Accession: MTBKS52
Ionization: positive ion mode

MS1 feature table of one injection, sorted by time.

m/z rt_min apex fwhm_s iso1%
329.923 1.50 1.6e1 4 -
123.006 1.51 4.0e1 3 -
111.009 1.51 6.8e1 5 -
157.016 1.52 6.1e1 4 -
147.029 1.52 5.2e1 3 -
263.960 1.52 4.1e1 6 -
175.023 1.52 3.8e1 4 -
394.991 1.52 3.5e1 4 -
189.122 1.52 2.9e1 4 -
409.026 1.52 2.6e1 4 -
291.954 1.52 2.0e1 5 -
157.012 1.53 6.1e1 4 -
338.087 1.53 4.2e1 3 -
568.144 1.53 1.7e1 5 -
201.955 1.54 3.1e1 4 -
406.150 1.54 2.6e1 3 -
344.927 1.54 1.0e1 3 -
229.154 1.55 5.3e1 7 -
187.113 1.55 1.8e1 4 -
189.030 1.55 1.5e1 5 -
346.129 1.57 1.5e1 5 -
256.132 1.59 2.8e1 7 -
348.064 1.59 2.0e1 5 -
143.958 1.59 2.0e1 2 -
130.049 1.60 3.3e1 8 -
153.044 1.60 1.3e1 6 -
170.086 1.64 1.4e1 5 -
112.960 1.64 1.1e1 6 -
228.966 1.65 3.0e1 3 -
228.973 1.67 3.5e1 5 -
170.080 1.67 1.7e1 6 -
129.016 1.67 1.3e1 4 -
322.086 1.73 3.2e1 6 -
124.047 1.73 1.8e1 5 -
186.957 1.74 1.8e1 3 -
145.931 1.74 1.6e1 8 -
143.953 1.74 1.3e1 3 -
158.963 1.75 5.3e1 17 -
143.962 1.78 1.9e1 7 -
117.937 1.78 1.6e1 5 -
145.955 1.79 1.2e1 3 -
166.058 1.80 2.1e1 7 -
135.948 1.80 1.1e1 6 -
130.051 1.81 5.8e1 7 -
348.064 1.81 1.1e1 10 -
696.081 1.82 1.9e1 5 -
172.058 1.82 1.7e1 2 -
290.568 1.82 1.4e1 4 -
697.093 1.82 1.1e1 5 -
113.964 1.83 3.8e1 6 -
128.951 1.83 3.6e1 24 -
313.569 1.83 2.1e1 3 -
141.961 1.83 6.4e1 17 -
333.145 1.84 2.4e1 3 -
113.035 1.85 7.2e1 4 -
229.153 1.87 5.3e1 4 -
143.958 1.87 2.0e1 3 -
147.044 1.89 6.9e1 4 -
166.060 1.89 5.0e1 2 -
119.049 1.89 3.9e1 2 -
484.116 1.89 6.9e1 3 24
113.961 1.89 3.3e1 6 -
666.070 1.89 2.6e1 3 -
290.978 1.89 1.9e1 3 -
289.973 1.90 5.1e1 4 -
347.062 1.90 1.8e1 3 -
269.162 1.91 3.9e1 4 -
241.152 1.92 4.5e1 4 -
170.044 1.93 4.7e1 4 -
219.048 1.93 1.4e1 6 -
130.967 1.94 3.8e1 25 -
169.009 1.94 3.1e1 4 -
121.066 1.99 2.4e1 4 -
322.091 1.99 2.1e1 3 -
143.957 2.00 1.1e1 10 -
241.157 2.00 3.4e1 6 -
649.222 2.01 1.8e1 3 -
111.979 2.04 1.2e1 3 -
133.105 2.05 6.3e1 5 -
258.148 2.05 1.4e1 4 -
137.043 2.07 1.1e1 3 -
229.152 2.09 2.6e1 4 -
128.952 2.10 3.8e1 4 -
239.100 2.11 1.2e1 3 -
113.965 2.11 4.9e1 16 -
171.028 2.14 2.2e1 6 -
154.999 2.15 1.3e1 5 -
422.122 2.16 2.9e1 3 -
123.043 2.17 1.3e1 4 -
111.022 2.17 1.3e1 6 -
145.931 2.18 1.5e1 12 -
384.004 2.18 1.3e1 4 -
117.937 2.18 1.1e1 8 -
145.054 2.19 1.8e1 4 -
261.144 2.20 5.1e1 3 -
568.137 2.22 4.9e1 3 -
113.964 2.22 4.4e1 4 -
157.999 2.22 1.2e1 9 -
186.962 2.23 2.8e1 7 -
150.048 2.24 1.1e1 4 -
111.990 2.26 1.1e1 5 -
151.094 2.27 1.0e1 4 -
112.959 2.27 1.3e1 7 -
141.959 2.28 4.5e1 38 -
538.122 2.31 4.2e1 4 -
117.935 2.32 1.5e1 6 -
388.222 2.33 1.4e1 3 -
158.005 2.35 1.2e1 8 -
179.045 2.36 1.5e1 5 -
145.933 2.38 1.4e1 8 -
102.093 2.39 1.2e1 3 -
215.134 2.40 1.2e1 6 -
186.958 2.41 2.5e1 7 -
114.973 2.42 1.4e1 4 -
128.954 2.44 4.7e1 3 -
103.073 2.44 1.5e1 3 -
112.959 2.46 1.6e1 9 -
115.963 2.49 1.1e1 2 -
128.950 2.49 5.2e1 6 -
107.047 2.55 1.2e1 3 -
128.954 2.56 3.7e1 6 -
111.979 2.57 1.2e1 4 -
115.964 2.58 1.2e1 4 -
137.061 2.59 2.7e1 3 -
186.955 2.60 2.7e1 6 -
114.973 2.60 2.1e1 11 -
145.932 2.60 1.4e1 5 -
344.084 2.60 1.7e1 3 -
434.155 2.61 2.6e1 6 -
368.104 2.63 2.8e1 3 -
115.968 2.63 1.4e1 4 -
371.003 2.66 2.2e1 5 -
155.035 2.66 2.1e1 4 -
186.958 2.67 2.8e1 10 -
195.125 2.67 2.3e1 3 -
281.148 2.68 7.1e1 2 -
308.092 2.71 2.4e1 3 -
111.022 2.72 1.9e1 10 -
112.963 2.72 1.4e1 7 -
173.127 2.74 1.7e1 4 -
159.958 2.77 1.4e1 5 -
246.146 2.78 1.3e1 4 -
141.959 2.79 4.0e1 17 -
404.149 2.79 3.7e1 3 -
145.929 2.79 1.3e1 8 -
112.959 2.79 1.2e1 4 -
330.997 2.80 2.3e1 3 -
115.965 2.80 1.1e1 8 -
186.957 2.81 3.3e1 4 -
158.004 2.82 1.6e1 10 -
169.976 2.82 1.1e1 7 -
186.961 2.83 2.8e1 5 -
112.955 2.83 1.2e1 7 -
111.018 2.85 2.2e1 12 -
203.137 2.86 6.4e1 2 -
159.031 2.86 2.0e1 4 -
259.046 2.87 5.7e1 3 -
132.106 2.87 1.3e1 4 -
113.964 2.89 5.7e1 40 -
114.972 2.90 1.2e1 8 -
247.124 2.93 1.4e1 3 -
342.212 2.94 3.7e1 3 -
243.133 2.94 2.8e1 3 -
319.135 2.95 4.6e1 3 -
186.958 2.95 2.9e1 4 -
135.099 2.95 2.1e1 2 -
335.113 2.95 2.0e1 3 -
350.066 2.95 1.5e1 2 -
111.979 2.98 1.2e1 6 -
113.967 2.98 5.0e1 4 -
130.967 3.00 6.0e1 53 -
113.962 3.04 5.0e1 3 -
115.964 3.05 1.2e1 15 -
158.002 3.06 1.5e1 3 -
130.965 3.09 5.1e1 6 -
111.020 3.09 2.4e1 19 -
235.144 3.10 5.1e1 3 -
186.958 3.12 2.4e1 5 -
100.510 3.12 1.1e1 5 -
111.984 3.13 1.5e1 2 -
114.973 3.13 1.4e1 5 -
135.100 3.14 4.9e1 2 -
265.160 3.14 1.8e1 2 -
116.071 3.15 1.0e1 5 -
145.929 3.18 1.5e1 7 -
263.143 3.20 1.6e1 4 -
146.060 3.20 3.1e1 2 -
112.958 3.21 1.1e1 8 -
307.166 3.25 6.9e1 5 -
353.088 3.25 3.2e1 3 -
130.968 3.30 6.2e1 26 -
128.952 3.31 5.0e1 64 -
141.960 3.31 4.1e1 32 -
113.965 3.32 5.8e1 62 -
513.046 3.33 1.1e1 4 -
169.049 3.35 1.6e1 4 -
232.173 3.36 2.0e1 3 -
145.933 3.37 1.2e1 5 -
112.957 3.41 1.5e1 5 -
128.955 3.42 4.2e1 8 -
147.042 3.44 2.2e1 5 -
186.957 3.45 3.0e1 14 -
158.005 3.48 1.6e1 7 -
115.965 3.48 1.4e1 11 -
693.091 3.49 2.3e1 4 -
114.971 3.51 1.1e1 6 -
111.021 3.53 2.9e1 10 -
141.957 3.56 3.3e1 3 -
379.070 3.56 2.2e1 4 -
334.036 3.58 4.4e1 3 -
295.119 3.59 1.4e1 4 -
112.959 3.59 1.3e1 6 -
437.178 3.60 1.5e1 5 -
681.073 3.61 1.2e1 4 -
613.136 3.62 7.2e1 3 -
114.971 3.62 1.2e1 3 -
169.974 3.63 1.4e1 2 -
436.171 3.64 6.4e1 8 -
438.185 3.64 2.7e1 8 -
130.160 3.64 1.6e1 4 -
158.001 3.64 1.3e1 4 -
177.055 3.65 6.9e1 4 -
186.957 3.67 3.6e1 11 -
295.163 3.67 2.7e1 2 -
727.201 3.68 2.0e1 4 -
467.110 3.69 1.6e1 4 -
130.967 3.70 5.2e1 19 -
147.045 3.70 1.5e1 5 -
112.016 3.71 1.1e1 5 -
154.997 3.73 1.1e1 4 -
111.984 3.75 2.0e1 6 -
668.355 3.75 1.1e1 4 -
112.018 3.78 1.3e1 2 -
608.598 3.80 1.9e1 3 -
634.056 3.81 5.5e1 6 -
635.074 3.81 5.4e1 3 -
1215.210 3.81 3.6e1 2 -
683.063 3.81 1.7e1 4 -
609.611 3.81 1.1e1 3 -
579.134 3.81 7.2e1 2 -
563.137 3.81 6.0e1 3 -
680.063 3.81 4.5e1 4 -
583.614 3.81 2.8e1 4 -
634.571 3.81 1.6e1 3 -
141.960 3.85 3.6e1 7 -
406.165 3.86 5.6e1 12 -
592.117 3.89 3.0e1 3 -
207.141 3.89 2.9e1 3 -
1182.206 3.89 2.1e1 3 -
664.062 3.90 2.9e1 3 -
588.131 3.91 2.0e1 4 -
304.010 3.91 2.3e1 2 -
112.961 3.91 1.6e1 4 -
723.090 3.92 5.5e1 3 -
666.066 3.92 1.2e1 5 -
209.154 3.93 4.9e1 2 -
449.107 3.93 4.4e1 3 -
610.150 3.94 5.5e1 3 -
515.138 3.95 5.4e1 4 -
110.018 3.95 1.6e1 7 -
111.978 3.96 1.6e1 5 -
186.958 3.97 3.5e1 3 -
177.058 3.97 1.0e1 5 -
128.952 3.98 4.9e1 27 -
727.206 3.99 6.3e1 3 -
130.966 3.99 5.0e1 5 -
435.978 4.01 4.1e1 5 -
115.965 4.01 1.3e1 5 -
635.300 4.01 1.0e1 5 -
595.164 4.02 6.5e1 4 -
141.961 4.04 3.0e1 5 -
652.810 4.05 4.5e1 5 -
112.019 4.05 1.4e1 3 -
660.086 4.06 1.0e1 4 -
665.076 4.07 5.1e1 3 -
592.598 4.07 2.3e1 4 -
592.104 4.08 5.3e1 3 -
619.073 4.08 5.2e1 4 -
603.104 4.08 2.4e1 4 -
956.128 4.08 7.2e1 4 78
330.544 4.08 2.0e1 5 -
569.434 4.08 1.7e1 4 -
581.145 4.08 1.2e1 4 -
437.989 4.09 6.6e1 3 20
341.076 4.09 6.4e1 3 -
1294.202 4.09 2.0e1 2 -
925.200 4.09 2.0e1 4 -
727.213 4.10 4.0e1 4 -
431.248 4.10 1.1e1 4 -
141.958 4.11 3.4e1 5 -
611.149 4.12 4.6e1 4 -
313.092 4.12 1.2e1 3 -
151.036 4.13 3.2e1 3 -
618.070 4.17 6.1e1 4 -
619.067 4.17 4.7e1 3 -
1183.207 4.17 3.9e1 2 -
157.998 4.17 1.4e1 5 -
1130.287 4.17 1.4e1 3 -
311.035 4.18 1.7e1 3 -
900.650 4.18 1.1e1 3 -
100.508 4.18 1.0e1 14 -
567.005 4.19 2.0e1 4 -
115.966 4.19 1.3e1 4 -
181.048 4.20 5.1e1 4 -
141.963 4.20 3.3e1 6 -
159.964 4.21 1.3e1 5 -
113.965 4.23 4.9e1 18 -
177.052 4.24 1.9e1 4 -
112.959 4.26 1.5e1 7 -
114.968 4.29 1.3e1 4 -
434.109 4.30 3.4e1 4 -
599.478 4.30 1.1e1 4 -
649.078 4.30 7.1e1 4 38
339.074 4.30 2.5e1 7 -
533.170 4.30 1.8e1 5 -
111.987 4.31 1.5e1 4 -
158.001 4.31 1.5e1 3 -
186.960 4.35 3.1e1 12 -
128.952 4.35 6.0e1 23 -
112.017 4.35 1.7e1 19 -
815.206 4.36 2.9e1 4 -
741.195 4.37 2.5e1 3 -
159.964 4.37 1.6e1 5 -
112.953 4.37 1.3e1 4 -
452.223 4.39 1.0e1 2 -
179.068 4.40 4.5e1 2 -
197.081 4.40 3.9e1 2 -
472.037 4.40 1.3e1 4 -
566.170 4.41 2.7e1 5 -
810.104 4.41 2.5e1 3 -
145.925 4.41 1.9e1 6 -
202.091 4.41 1.7e1 3 -
841.121 4.42 2.6e1 3 -
756.195 4.42 1.8e1 4 -
678.083 4.43 5.7e1 3 -
647.161 4.43 5.3e1 4 -
801.186 4.43 2.6e1 3 -
421.053 4.43 1.5e1 4 -
464.118 4.43 1.4e1 4 -
679.093 4.44 4.4e1 3 -
219.097 4.45 2.8e1 3 -
209.083 4.48 1.8e1 6 -
155.030 4.48 1.5e1 4 -
346.227 4.50 1.2e1 3 -
374.231 4.52 2.1e1 3 -
801.223 4.52 2.1e1 3 -
653.138 4.54 6.4e1 5 -
682.142 4.54 3.7e1 5 -
332.215 4.54 2.7e1 2 -
577.159 4.55 2.2e1 7 -
111.019 4.57 4.1e1 54 -
280.162 4.57 1.1e1 4 -
158.003 4.58 1.8e1 4 -
130.967 4.59 7.0e1 43 -
115.963 4.60 1.7e1 14 -
112.957 4.61 1.6e1 7 -
141.959 4.62 4.1e1 20 -
581.145 4.63 4.6e1 3 -
117.941 4.63 1.0e1 3 -
565.144 4.64 1.1e1 5 -
559.166 4.65 2.3e1 2 -
169.977 4.65 1.2e1 4 -
358.141 4.66 6.0e1 3 -
670.177 4.66 3.8e1 4 -
233.080 4.66 1.9e1 3 -
594.147 4.66 1.1e1 5 -
543.186 4.67 5.2e1 3 -
323.128 4.68 6.2e1 3 -
128.952 4.68 5.6e1 9 -
111.987 4.68 1.7e1 5 -
577.158 4.68 3.2e1 8 -
787.203 4.68 3.1e1 4 -
342.136 4.68 2.0e1 6 -
165.058 4.69 3.2e1 4 -
375.005 4.71 2.0e1 4 -
263.097 4.72 2.0e1 3 -
464.132 4.73 2.8e1 2 -
111.982 4.73 1.5e1 4 -
171.989 4.73 1.2e1 5 -
596.165 4.74 1.8e1 7 -
287.055 4.74 2.3e1 3 -
112.017 4.74 2.0e1 20 -
339.074 4.75 5.7e1 4 -
831.229 4.75 1.2e1 2 -
595.169 4.77 4.7e1 4 -
480.115 4.77 1.6e1 4 -
321.065 4.78 5.4e1 5 -
141.961 4.78 4.4e1 10 -
110.019 4.78 1.8e1 5 -
111.979 4.79 1.8e1 5 -
112.018 4.79 1.9e1 5 -
112.961 4.79 1.5e1 8 -
145.929 4.83 1.5e1 10 -
552.229 4.84 1.3e1 3 -
375.006 4.85 4.7e1 3 -
115.963 4.85 1.4e1 4 -
823.207 4.85 5.0e1 3 -
595.164 4.85 4.3e1 7 -
110.015 4.85 1.4e1 4 -
856.152 4.85 1.4e1 4 -
